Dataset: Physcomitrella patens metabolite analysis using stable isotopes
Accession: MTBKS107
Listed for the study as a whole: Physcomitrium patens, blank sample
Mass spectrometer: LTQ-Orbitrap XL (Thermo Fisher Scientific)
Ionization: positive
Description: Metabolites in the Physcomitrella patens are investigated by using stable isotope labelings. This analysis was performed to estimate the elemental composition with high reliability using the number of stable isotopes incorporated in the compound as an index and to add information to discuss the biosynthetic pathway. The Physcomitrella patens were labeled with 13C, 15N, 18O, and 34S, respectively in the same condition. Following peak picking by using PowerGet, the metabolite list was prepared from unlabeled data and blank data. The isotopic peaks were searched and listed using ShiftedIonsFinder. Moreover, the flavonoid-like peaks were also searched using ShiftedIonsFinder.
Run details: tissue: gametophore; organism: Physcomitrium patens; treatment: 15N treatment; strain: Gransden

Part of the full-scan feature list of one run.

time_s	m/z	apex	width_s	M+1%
347	444.862	1.5e5	8	-
347	348.884	1.4e5	6	-
349	322.958	1.1e6	8	5
349	224.982	6.9e5	9	-
349	169.015	4.7e5	8	-
349	458.891	4.3e5	8	-
349	189.024	3.9e5	8	-
349	144.047	3.8e5	5	-
349	556.868	3.8e5	6	-
349	310.828	3.6e5	8	-
349	518.912	3.1e5	6	-
349	321.073	2.8e5	6	-
349	117.031	2.8e5	11	-
349	360.914	2.7e5	8	-
349	272.872	2.6e5	8	-
349	359.016	2.3e5	8	-
349	396.972	1.7e5	8	-
349	494.949	1.7e5	8	-
349	134.044	1.6e5	11	-
349	457.006	1.5e5	6	-
349	630.881	1.4e5	8	-
349	456.993	1.4e5	6	-
350	420.935	7.2e5	8	-
350	297.133	7.2e5	6	-
350	335.089	5.2e5	6	-
350	531.042	3.4e5	6	-
350	568.998	3.2e5	6	-
350	186.029	2.9e5	8	-
350	471.021	2.8e5	6	-
350	433.066	2.6e5	5	-
350	373.045	2.4e5	6	-
350	382.979	1.5e5	10	-
352	149.073	2.2e5	8	-
353	401.044	8.5e5	9	10
353	339.044	7.7e5	11	10
353	394.042	3.6e5	8	-
353	395.039	2.9e5	6	-
353	549.107	1.8e5	8	-
353	432.995	1.5e5	6	-
353	536.976	1.4e5	6	-
355	120.065	9.4e5	5	8
355	522.214	7.4e5	8	-
355	523.211	5.8e5	9	23
355	105.104	5.2e5	5	-
355	627.192	4.2e5	6	28
355	265.079	1.9e5	11	-
355	182.003	1.8e5	11	-
355	123.079	1.7e5	9	-
355	265.160	1.5e5	11	-
355	265.062	1.4e5	9	-
356	103.052	6.9e5	14	-
356	265.126	6.6e5	9	-
356	133.057	6.2e5	9	-
356	265.090	5.4e5	8	-
356	133.063	3.9e5	8	-
356	404.187	2.2e5	6	-
356	134.559	2.1e5	8	-
356	133.066	2.1e5	6	-
356	429.066	1.8e5	6	-
356	133.052	1.7e5	8	-
356	133.053	1.5e5	6	-
356	133.067	1.5e5	8	-
358	529.199	1.7e5	9	-
358	413.157	1.6e5	9	-
358	283.115	1.5e5	8	-
358	405.185	1.5e5	6	-
358	188.623	1.4e5	35	-
359	265.088	3.4e5	12	-
359	427.164	2.6e5	8	-
359	395.170	2.2e5	9	-
359	241.040	1.6e5	12	-
359	265.064	1.5e5	9	-
359	177.087	1.4e5	8	-
359	146.113	1.4e5	11	-
361	235.021	7.3e5	6	-
361	219.026	3.4e5	17	-
361	367.060	2.8e5	5	-
361	322.946	1.4e5	6	-
363	187.013	7.7e5	8	-
363	341.006	3.0e5	9	-
363	373.019	2.7e5	5	-
363	302.053	2.6e5	11	-
363	489.057	1.6e5	5	-
363	140.912	1.6e5	5	-
363	335.064	1.5e5	6	-
363	605.094	1.4e5	8	-
364	297.108	6.5e5	6	-
364	148.060	5.6e5	11	8
364	567.138	3.6e5	8	19
364	528.185	2.6e5	8	-
364	413.145	1.9e5	8	-
364	491.174	1.6e5	9	-
366	529.182	1.1e6	9	22
366	167.050	1.4e5	8	-
367	455.116	1.6e5	8	-
369	329.113	5.3e5	8	9
369	445.137	4.0e5	10	14
369	284.113	3.0e5	6	-
369	328.103	2.6e5	11	-
369	297.131	2.3e5	6	-
369	256.962	1.7e5	8	-
369	281.122	1.6e5	6	-
370	119.024	7.5e5	8	-
370	218.009	6.2e5	8	-
370	237.087	5.5e5	8	-
370	136.050	4.3e5	6	-
370	221.004	3.1e5	18	-
370	137.034	3.1e5	10	-
370	205.082	2.4e5	10	-
370	268.118	2.3e5	8	-
370	597.203	1.7e5	6	-
372	119.083	7.3e5	8	-
372	204.087	4.2e5	8	10
372	118.086	2.5e5	8	-
372	595.151	1.9e5	11	20
372	107.083	1.8e5	7	-
374	309.147	2.0e5	7	-
374	178.059	1.8e5	12	-
374	358.102	1.7e5	12	26
374	897.233	1.5e5	8	50
374	180.056	1.5e5	8	-
374	353.116	1.5e5	10	-
375	721.178	9.1e5	8	17
375	540.138	6.2e5	8	-
375	720.181	5.7e5	8	-
375	537.147	4.5e5	10	-
375	717.190	4.0e5	8	15
375	356.108	3.8e5	10	-
375	181.054	3.3e5	12	-
375	901.221	2.6e5	8	-
375	153.076	2.3e5	15	-
375	716.193	2.0e5	10	-
375	900.224	1.8e5	8	-
375	181.040	1.8e5	7	-
375	181.043	1.7e5	15	-
375	1077.277	1.7e5	8	65
375	1080.268	1.7e5	8	106
375	181.058	1.7e5	10	-
375	536.150	1.6e5	8	-
375	539.142	1.5e5	10	-
377	134.056	4.4e5	15	-
377	399.049	3.6e5	15	8
377	193.084	3.3e5	8	-
377	509.150	1.7e5	15	17
377	181.038	1.4e5	12	-
379	125.060	1.1e6	7	-
379	247.084	1.0e6	8	11
379	218.009	6.7e5	10	6
379	215.018	5.2e5	17	-
379	427.127	5.1e5	7	-
380	192.100	8.8e5	9	9
380	207.076	8.3e5	9	6
380	235.092	4.5e5	12	-
380	123.066	3.6e5	8	-
380	373.139	3.5e5	7	-
380	124.063	2.4e5	10	-
380	221.061	2.3e5	10	-
380	430.086	2.1e5	9	-
380	401.104	2.0e5	8	-
380	267.127	1.9e5	30	17
382	179.014	6.8e5	11	4
382	131.060	5.3e5	7	-
382	216.045	3.7e5	7	-
382	231.053	2.5e5	7	-
382	229.130	2.4e5	11	-
382	353.088	1.8e5	9	-
382	129.066	1.8e5	7	-
382	175.086	1.6e5	9	-
384	684.222	6.4e5	7	-
384	681.231	4.9e5	7	-
384	653.227	4.6e5	7	-
384	697.266	4.0e5	5	-
384	174.076	4.0e5	9	-
384	175.073	3.1e5	9	-
384	249.037	2.3e5	7	-
384	247.140	2.3e5	7	-
384	769.264	2.1e5	5	-
384	723.175	1.8e5	7	-
384	251.102	1.6e5	9	-
386	523.200	8.8e5	9	17
386	505.177	8.1e5	15	22
386	207.138	7.1e5	7	-
386	165.089	5.9e5	9	-
386	522.203	5.8e5	7	-
386	117.068	5.1e5	7	-
386	1027.336	5.0e5	9	-
386	160.097	4.9e5	9	-
386	649.219	4.1e5	7	31
386	885.249	3.9e5	7	-
386	639.247	3.1e5	7	-
386	255.107	2.7e5	7	-
386	210.635	2.4e5	7	-
386	210.136	2.3e5	7	-
386	293.063	2.3e5	7	-
386	865.316	2.2e5	6	-
386	567.203	1.6e5	9	-
386	387.139	1.5e5	12	-
388	865.283	6.5e5	5	-
388	522.169	4.1e5	7	-
388	491.174	3.9e5	9	17
